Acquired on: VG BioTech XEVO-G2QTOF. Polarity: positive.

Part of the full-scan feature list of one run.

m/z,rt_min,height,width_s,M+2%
609.176,4.45,7.6e2,2,-
186.958,4.45,3.3e2,1,-
836.302,4.46,3.9e2,2,-
219.121,4.46,3.6e2,1,-
744.940,4.46,3.2e2,1,-
409.171,4.47,3.8e2,1,-
606.271,4.47,3.1e2,0,-
186.954,4.48,3.5e2,2,-
604.261,4.48,8.7e2,3,55
154.989,4.48,3.1e2,1,-
604.252,4.48,5.8e2,1,-
435.112,4.48,4.3e2,1,-
128.950,4.48,5.2e2,4,-
583.227,4.49,3.4e2,1,-
449.105,4.49,6.4e2,1,-
112.018,4.50,4.2e2,1,-
631.205,4.50,3.7e2,2,-
182.985,4.50,3.1e2,2,-
583.217,4.50,3.1e2,1,-
169.977,4.51,4.4e2,1,-
435.127,4.51,3.9e2,1,-
836.275,4.51,8.2e2,1,-
112.019,4.51,3.6e2,1,-
777.276,4.51,3.5e2,0,28
836.290,4.51,8.7e2,1,-
636.260,4.51,6.0e2,1,30
835.304,4.52,7.3e2,1,-
134.104,4.52,5.4e2,2,-
650.229,4.52,3.4e2,1,-
271.057,4.52,5.3e2,1,-
594.309,4.52,4.8e2,1,-
371.208,4.53,5.8e2,3,-
149.134,4.53,4.3e2,1,-
173.135,4.53,3.6e2,1,-
135.079,4.53,3.1e2,1,-
393.187,4.53,4.1e2,2,-
411.176,4.53,3.2e2,1,-
169.981,4.53,3.2e2,1,-
193.157,4.54,4.1e2,3,-
779.261,4.54,3.8e2,1,-
410.167,4.54,4.3e2,1,-
173.132,4.54,4.2e2,2,-
835.298,4.54,3.7e2,1,-
225.595,4.54,3.2e2,2,-
778.260,4.54,7.5e2,2,-
169.976,4.55,3.4e2,2,-
778.235,4.56,3.4e2,1,-
650.218,4.56,3.9e2,1,-
778.254,4.57,4.1e2,1,-
449.105,4.57,7.3e2,2,-
433.119,4.57,5.0e2,1,-
253.142,4.57,3.6e2,1,-
137.097,4.58,3.4e2,0,-
648.231,4.58,3.2e2,1,-
301.070,4.58,5.0e2,2,-
186.959,4.58,4.7e2,1,-
159.065,4.59,8.1e2,3,-
433.112,4.59,4.1e2,1,-
163.038,4.59,3.4e2,3,-
182.984,4.59,3.3e2,1,-
650.233,4.59,4.1e2,1,-
835.257,4.60,4.5e2,1,-
835.287,4.60,8.1e2,1,-
130.966,4.60,5.6e2,4,-
590.280,4.60,7.1e2,1,-
836.273,4.61,3.8e2,1,-
186.956,4.61,3.4e2,3,-
609.290,4.62,3.8e2,1,-
590.271,4.62,4.9e2,1,-
169.979,4.62,4.8e2,3,-
835.270,4.62,5.3e2,0,-
608.276,4.62,4.1e2,2,-
191.141,4.63,3.8e2,1,-
834.271,4.64,4.8e2,1,-
608.289,4.64,4.6e2,1,-
119.086,4.64,3.7e2,3,-
777.262,4.64,4.9e2,2,-
650.226,4.65,5.2e2,2,-
649.206,4.65,4.9e2,2,-
634.233,4.65,5.1e2,3,-
169.975,4.65,4.6e2,1,-
650.218,4.66,4.9e2,1,-
777.250,4.66,5.1e2,2,-
199.989,4.66,3.2e2,1,-
450.110,4.66,5.7e2,1,-
650.206,4.67,4.7e2,1,-
649.225,4.67,3.7e2,1,-
110.020,4.67,6.0e2,5,-
169.978,4.67,4.8e2,6,-
648.223,4.67,8.8e2,2,-
186.957,4.68,4.0e2,3,-
450.103,4.68,4.9e2,2,-
112.018,4.68,4.2e2,3,-
191.143,4.68,7.3e2,4,-
450.117,4.68,4.5e2,3,-
634.227,4.68,4.3e2,2,-
834.280,4.71,8.3e2,2,-
834.265,4.71,7.2e2,2,-
737.324,4.71,3.3e2,3,-
632.201,4.71,5.0e2,1,-
834.301,4.71,3.2e2,2,-
643.166,4.72,3.9e2,1,-
834.276,4.72,7.8e2,1,-
820.273,4.73,7.9e2,2,-
186.955,4.73,4.2e2,4,-
835.281,4.73,3.4e2,1,-
527.191,4.73,3.2e2,4,-
182.984,4.74,3.1e2,1,-
820.303,4.74,5.0e2,1,-
191.145,4.74,5.0e2,2,-
457.212,4.74,3.7e2,1,-
457.201,4.74,3.7e2,2,-
125.093,4.75,3.1e2,1,-
110.020,4.75,5.0e2,3,-
692.243,4.75,3.4e2,1,-
171.991,4.75,3.1e2,1,-
565.214,4.76,5.2e2,0,-
634.232,4.77,6.6e2,3,-
565.196,4.77,4.0e2,1,-
821.290,4.77,3.8e2,3,-
169.977,4.77,4.8e2,2,-
651.212,4.78,7.0e2,1,-
662.241,4.78,6.5e2,1,-
449.111,4.78,3.3e2,1,-
433.110,4.78,4.8e2,1,-
662.264,4.79,3.4e2,1,-
662.235,4.79,6.2e2,1,-
777.250,4.80,4.0e2,2,-
777.266,4.80,3.2e2,3,-
169.978,4.80,4.7e2,1,-
763.258,4.82,5.5e2,1,-
169.978,4.82,3.2e2,0,-
663.238,4.82,3.2e2,1,-
650.226,4.82,4.4e2,1,-
662.266,4.83,3.3e2,1,-
207.155,4.83,3.6e2,1,-
820.301,4.83,4.5e2,1,-
562.415,4.84,6.4e2,2,-
128.947,4.84,3.5e2,1,-
690.236,4.84,4.0e2,1,-
449.108,4.84,4.1e2,1,-
761.285,4.84,3.8e2,1,-
820.284,4.85,5.3e2,1,-
245.116,4.85,3.5e2,2,-
128.950,4.86,4.8e2,1,-
836.251,4.86,3.4e2,1,-
207.160,4.86,4.2e2,3,-
836.282,4.87,6.7e2,1,-
819.259,4.87,3.6e2,2,-
780.252,4.87,3.7e2,1,-
562.396,4.87,3.1e2,1,-
761.260,4.87,4.2e2,1,-
650.220,4.87,8.6e2,3,-
553.242,4.87,3.2e2,2,-
186.956,4.88,4.5e2,6,-
191.141,4.90,5.3e2,1,-
169.977,4.90,4.3e2,1,-
609.168,4.91,3.8e2,1,-
186.957,4.91,3.7e2,1,-
128.952,4.91,3.3e2,1,-
483.201,4.91,3.1e2,1,-
778.280,4.92,4.8e2,1,-
609.156,4.92,3.8e2,3,-
128.949,4.92,4.1e2,1,-
163.039,4.92,3.1e2,2,-
439.196,4.93,4.6e2,2,-
191.143,4.93,7.2e2,1,-
778.264,4.93,4.5e2,1,-
439.185,4.93,3.5e2,0,-
153.131,4.95,3.2e2,1,-
648.229,4.95,3.5e2,1,-
251.166,4.95,3.3e2,1,-
110.020,4.96,4.9e2,4,-
169.977,4.96,4.3e2,2,-
449.100,4.96,3.2e2,2,-
621.252,4.96,4.4e2,1,-
777.247,4.97,3.6e2,1,-
128.951,4.97,3.6e2,3,-
835.296,4.97,5.6e2,1,-
620.266,4.99,3.4e2,1,-
112.017,4.99,4.9e2,2,-
169.979,4.99,3.9e2,1,-
620.242,4.99,3.4e2,1,-
835.267,4.99,4.3e2,1,-
128.948,4.99,3.3e2,3,-
186.956,4.99,3.3e2,4,-
184.987,4.99,3.2e2,1,-
627.186,5.00,4.5e2,1,-
130.965,5.01,5.2e2,1,-
609.156,5.01,3.6e2,2,-
171.992,5.01,3.2e2,1,-
834.266,5.02,7.5e2,1,-
627.165,5.02,4.3e2,0,-
130.966,5.03,3.3e2,4,-
528.187,5.04,4.6e2,0,-
510.174,5.04,4.1e2,1,-
627.166,5.06,8.9e2,1,-
284.128,5.06,3.9e2,2,-
610.154,5.06,3.2e2,1,-
491.179,5.06,4.5e2,1,-
1169.344,5.06,4.0e2,1,-
609.160,5.07,8.6e2,2,-
589.143,5.07,4.1e2,1,-
1170.366,5.07,3.7e2,3,-
1250.301,5.07,5.2e2,1,-
745.149,5.07,3.2e2,1,-
481.184,5.08,4.2e2,2,-
763.137,5.08,4.6e2,2,-
610.159,5.08,3.8e2,1,-
1151.355,5.08,5.1e2,1,-
725.380,5.08,6.6e2,2,-
211.132,5.08,3.1e2,1,-
1249.341,5.09,3.8e2,1,-
648.180,5.09,3.8e2,1,-
545.224,5.09,5.7e2,1,-
1169.354,5.09,4.4e2,2,-
609.182,5.09,4.0e2,1,-
191.138,5.09,3.1e2,1,-
546.198,5.09,4.7e2,2,-
511.192,5.09,4.6e2,3,-
1249.313,5.09,5.4e2,3,-
481.193,5.09,4.3e2,1,-
761.118,5.09,3.2e2,1,-
1151.339,5.10,5.3e2,1,-
139.112,5.10,3.1e2,1,-
547.206,5.10,5.7e2,3,-
529.204,5.10,4.2e2,1,-
546.206,5.10,6.1e2,2,-
491.179,5.10,4.4e2,2,-
763.151,5.11,3.4e2,1,-
610.154,5.11,3.4e2,1,-
627.166,5.11,6.4e2,1,-
491.165,5.12,4.5e2,1,-
169.979,5.12,3.5e2,2,-
763.142,5.12,4.3e2,1,-
130.967,5.13,3.5e2,3,-
237.128,5.13,3.2e2,3,-
112.017,5.13,3.8e2,1,-
254.154,5.13,4.9e2,1,-
615.202,5.13,3.6e2,2,-
626.165,5.14,5.0e2,1,-
615.191,5.14,3.6e2,1,-
634.220,5.14,4.2e2,1,-
648.196,5.15,5.2e2,1,-
625.177,5.15,6.4e2,1,-
361.099,5.15,4.2e2,1,-
491.154,5.15,7.9e2,0,-
545.202,5.15,3.3e2,1,-
820.294,5.15,3.4e2,1,-
511.194,5.16,8.3e2,2,-
649.190,5.16,4.4e2,1,-
482.177,5.16,3.8e2,2,-
314.138,5.17,6.1e2,2,-
482.187,5.17,7.6e2,2,-
1017.349,5.17,4.8e2,1,-
169.976,5.17,3.6e2,1,-
565.202,5.17,8.4e2,1,-
663.110,5.17,5.5e2,1,-
626.265,5.17,4.1e2,1,-
609.147,5.17,5.1e2,1,-
590.131,5.17,4.2e2,1,-
565.187,5.17,4.1e2,1,-
598.228,5.18,4.3e2,1,-
1018.365,5.18,4.1e2,1,-
581.208,5.18,3.6e2,2,-
608.139,5.18,6.1e2,1,-
1017.376,5.18,4.0e2,1,-
663.130,5.18,3.4e2,1,-
493.182,5.18,3.7e2,1,-
633.226,5.18,3.5e2,0,-
643.194,5.18,3.5e2,1,-
632.232,5.19,5.6e2,1,-
537.215,5.19,3.5e2,1,-
598.244,5.19,3.1e2,2,-
642.188,5.19,7.5e2,5,-
590.143,5.19,4.9e2,1,-
482.196,5.19,6.3e2,4,-
649.200,5.19,3.7e2,1,-
608.176,5.19,3.9e2,2,-
598.234,5.19,3.2e2,1,-
650.180,5.19,3.2e2,2,-
609.158,5.20,4.1e2,1,-
649.191,5.20,4.8e2,2,-
169.977,5.22,4.2e2,3,-
130.965,5.23,3.3e2,3,-
112.018,5.23,4.6e2,4,-
611.173,5.24,5.2e2,1,-
764.266,5.24,3.3e2,1,-
642.197,5.24,4.8e2,2,-
563.212,5.24,4.3e2,1,-
186.957,5.24,3.8e2,1,-
169.975,5.25,3.2e2,3,-
110.020,5.26,3.7e2,1,-
142.123,5.26,3.2e2,1,-
597.194,5.27,7.4e2,1,-
642.188,5.27,5.5e2,1,-
563.198,5.27,3.1e2,1,-
819.282,5.27,5.2e2,1,-
611.172,5.28,4.1e2,1,-
642.179,5.28,3.4e2,1,-
819.294,5.28,7.9e2,3,-
820.283,5.28,5.0e2,1,-
484.214,5.28,4.3e2,1,-
529.201,5.29,4.5e2,1,-
529.209,5.29,5.3e2,1,-
594.151,5.29,5.7e2,1,-
466.187,5.30,4.8e2,1,-
1138.332,5.30,5.2e2,1,-
495.191,5.30,4.6e2,2,-
1120.376,5.30,3.5e2,1,-
155.108,5.30,3.2e2,1,-
1139.400,5.31,3.2e2,2,-
611.189,5.31,4.3e2,2,-
529.207,5.31,8.7e2,2,-
1119.362,5.31,5.1e2,1,-
761.276,5.31,4.6e2,1,-
573.151,5.31,3.6e2,3,-
1217.350,5.31,3.3e2,1,-
632.173,5.32,3.2e2,2,-
1217.317,5.32,7.8e2,1,-
819.282,5.32,4.4e2,1,-
466.191,5.32,7.4e2,3,-
510.191,5.32,6.3e2,1,-
513.202,5.32,5.5e2,3,-
1119.344,5.32,5.3e2,3,-
607.150,5.32,4.5e2,0,-
1140.358,5.32,4.4e2,1,-
449.195,5.32,3.7e2,1,-
1218.334,5.32,4.5e2,1,-
1120.372,5.32,3.2e2,1,-
631.284,5.33,3.2e2,1,-
745.122,5.33,3.8e2,1,-
747.131,5.33,6.6e2,1,-
475.176,5.33,3.9e2,1,-
1140.376,5.33,3.3e2,2,-
495.201,5.33,3.2e2,1,-
449.201,5.33,3.2e2,0,-
573.132,5.33,4.0e2,1,-
453.262,5.34,3.8e2,1,-
703.104,5.34,3.1e2,1,-
209.153,5.34,4.4e2,0,-
495.194,5.34,3.6e2,0,-
737.341,5.34,3.4e2,1,-
747.141,5.34,5.8e2,1,-
749.133,5.34,3.9e2,1,-
650.183,5.34,3.4e2,3,-
647.116,5.34,3.1e2,1,-
583.221,5.35,3.6e2,3,-
509.185,5.35,5.4e2,1,-
513.197,5.35,4.3e2,1,-
169.978,5.35,3.4e2,1,-
594.145,5.36,4.8e2,2,-
509.176,5.36,4.6e2,2,-
495.190,5.36,3.4e2,1,-
155.107,5.36,3.3e2,2,-
630.265,5.36,5.3e2,1,-
761.250,5.36,3.3e2,1,-
737.339,5.37,3.7e2,1,-
169.087,5.37,3.7e2,1,-
155.104,5.38,3.5e2,3,-
512.192,5.38,6.9e2,1,-
484.198,5.38,3.1e2,1,-
610.170,5.39,6.5e2,2,-
167.140,5.39,4.3e2,1,-
483.210,5.40,4.9e2,1,-
579.189,5.40,4.4e2,0,-
649.417,5.40,3.6e2,1,-
185.152,5.40,5.8e2,2,-
167.143,5.40,3.8e2,1,-
130.966,5.40,3.4e2,2,-
567.208,5.41,4.0e2,1,-
567.218,5.41,4.0e2,1,-
609.171,5.42,7.5e2,1,-
592.158,5.42,5.4e2,1,-
509.172,5.42,3.1e2,1,-
567.209,5.42,5.7e2,1,-
128.950,5.42,3.2e2,5,-
186.954,5.42,3.1e2,1,-
169.978,5.43,3.8e2,2,-
591.172,5.43,5.3e2,1,-
567.215,5.44,4.6e2,2,-
487.199,5.44,3.8e2,0,-
481.221,5.44,3.9e2,2,-
155.107,5.45,4.3e2,4,-
640.198,5.45,3.3e2,1,-
110.019,5.45,3.9e2,3,-
648.414,5.45,3.3e2,2,-
607.140,5.45,3.2e2,1,-
609.155,5.46,3.2e2,1,-
567.200,5.46,3.5e2,1,-
185.151,5.46,3.3e2,1,-
295.100,5.46,3.1e2,1,-
487.191,5.46,8.7e2,2,-
591.138,5.46,3.4e2,1,-
640.192,5.46,5.9e2,1,-
112.017,5.46,5.0e2,2,-
186.958,5.46,3.6e2,1,-
607.159,5.46,3.6e2,1,-
513.226,5.47,5.5e2,3,-
494.303,5.47,3.8e2,1,-
